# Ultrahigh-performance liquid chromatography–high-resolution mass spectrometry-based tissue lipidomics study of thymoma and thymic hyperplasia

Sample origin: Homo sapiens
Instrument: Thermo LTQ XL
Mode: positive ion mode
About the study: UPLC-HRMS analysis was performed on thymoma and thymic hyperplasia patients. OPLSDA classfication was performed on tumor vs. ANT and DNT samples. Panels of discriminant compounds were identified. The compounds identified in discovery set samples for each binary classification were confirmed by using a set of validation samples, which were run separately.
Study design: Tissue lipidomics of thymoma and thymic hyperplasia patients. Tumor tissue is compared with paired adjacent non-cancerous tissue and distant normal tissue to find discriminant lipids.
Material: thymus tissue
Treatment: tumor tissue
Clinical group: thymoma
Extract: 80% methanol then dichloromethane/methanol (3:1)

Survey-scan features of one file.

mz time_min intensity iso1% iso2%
618.514 12.96 1.8e4 - -
775.640 12.99 3.9e4 - -
782.589 12.99 1.4e4 - -
799.602 13.02 1.5e4 - -
806.606 13.11 9.5e4 46 11
384.337 13.12 2.8e4 - -
457.436 13.12 1.7e4 - -
338.329 13.12 1.1e4 - -
198.298 13.15 1.4e4 - -
782.591 13.17 2.0e4 - -
151.035 13.20 1.1e4 - -
730.543 13.20 1.0e4 - -
167.013 13.22 7.9e4 - -
730.557 13.25 1.9e4 - -
730.598 13.25 1.2e4 53 -
198.295 13.32 1.2e4 - -
429.418 13.32 1.2e4 - -
578.586 13.33 3.0e4 27 -
125.986 13.33 2.6e4 - -
664.594 13.35 1.2e4 - -
730.606 13.35 1.2e4 - -
103.123 13.40 2.5e4 - -
186.044 13.43 9.2e4 - -
384.337 13.43 1.9e4 - -
824.614 13.45 1.3e4 78 -
304.300 13.46 2.1e4 - -
665.591 13.46 1.6e4 - -
832.621 13.50 5.3e4 45 -
115.123 13.50 1.4e4 - -
273.254 13.50 1.2e4 - -
111.091 13.51 2.2e4 - -
184.073 13.53 2.1e4 - -
668.609 13.55 1.1e4 - -
429.397 13.56 1.3e4 - -
436.341 13.59 1.9e4 - -
659.501 13.61 5.8e4 36 -
643.527 13.63 7.1e4 33 10
426.821 13.72 1.1e4 - -
813.544 13.72 1.0e4 - -
813.756 13.74 4.0e4 52 -
